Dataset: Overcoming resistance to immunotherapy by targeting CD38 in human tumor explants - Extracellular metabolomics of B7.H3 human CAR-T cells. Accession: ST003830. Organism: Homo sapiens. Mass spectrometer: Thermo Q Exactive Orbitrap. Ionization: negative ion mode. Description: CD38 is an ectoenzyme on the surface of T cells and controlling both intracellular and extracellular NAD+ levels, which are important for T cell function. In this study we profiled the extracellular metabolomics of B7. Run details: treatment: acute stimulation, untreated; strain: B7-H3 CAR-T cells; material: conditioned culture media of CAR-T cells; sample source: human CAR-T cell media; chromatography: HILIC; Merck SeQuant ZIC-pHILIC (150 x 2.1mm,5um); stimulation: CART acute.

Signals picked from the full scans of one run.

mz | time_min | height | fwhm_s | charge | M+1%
229.134 | 4.84 | 2.6e7 | 54 | 1 | 16
273.124 | 4.84 | 4.0e6 | 53 | 1 | 17
101.024 | 4.84 | 2.7e6 | 17 | 1 | 6
144.066 | 4.84 | 2.6e6 | 13 | - | -
147.045 | 4.86 | 7.6e6 | 16 | 1 | 10
309.107 | 4.86 | 7.4e6 | 55 | 1 | 17
351.102 | 4.86 | 6.7e6 | 54 | - | -
130.087 | 4.86 | 5.0e6 | 8 | - | -
164.071 | 4.88 | 2.2e8 | 16 | 1 | 10
174.098 | 4.88 | 1.7e7 | 16 | - | -
243.062 | 4.88 | 7.0e6 | 17 | - | -
307.112 | 4.90 | 1.7e8 | 56 | - | -
194.045 | 4.90 | 3.6e6 | 30 | - | -
166.017 | 4.92 | 2.1e7 | 17 | 1 | 4
94.980 | 4.92 | 2.0e7 | 8 | - | -
703.213 | 4.92 | 9.0e6 | 48 | 1 | 41
111.020 | 4.92 | 8.1e6 | 8 | 1 | 6
595.171 | 4.92 | 3.7e6 | 14 | 1 | 30
190.018 | 4.97 | 4.7e6 | 34 | - | -
91.040 | 5.07 | 1.6e7 | 3 | 1 | 11
181.050 | 5.07 | 4.4e6 | 30 | 1 | 11
166.018 | 5.09 | 1.7e7 | 13 | - | -
94.980 | 5.11 | 2.0e7 | 18 | - | -
89.024 | 5.11 | 1.7e7 | 5 | - | -
202.108 | 5.11 | 3.2e6 | 41 | - | -
132.996 | 5.13 | 2.8e6 | 5 | - | -
91.040 | 5.19 | 2.8e8 | 5 | - | -
71.014 | 5.19 | 1.9e7 | 6 | 1 | 2
117.036 | 5.24 | 1.3e7 | 9 | 1 | 4
91.040 | 5.26 | 3.6e8 | 10 | 1 | 0
71.014 | 5.26 | 2.5e7 | 10 | 1 | 3
183.087 | 5.26 | 1.3e7 | 9 | 1 | 6
92.043 | 5.26 | 1.2e7 | 14 | 1 | 1
132.996 | 5.26 | 1.1e7 | 13 | 1 | 4
151.006 | 5.26 | 3.9e6 | 15 | - | -
135.031 | 5.28 | 2.5e7 | 17 | 1 | 5
292.140 | 5.28 | 9.8e6 | 42 | - | -
191.073 | 5.28 | 4.9e6 | 13 | 1 | 8
116.040 | 5.28 | 3.2e6 | 22 | 1 | 4
157.013 | 5.30 | 2.8e6 | 16 | 1 | 6
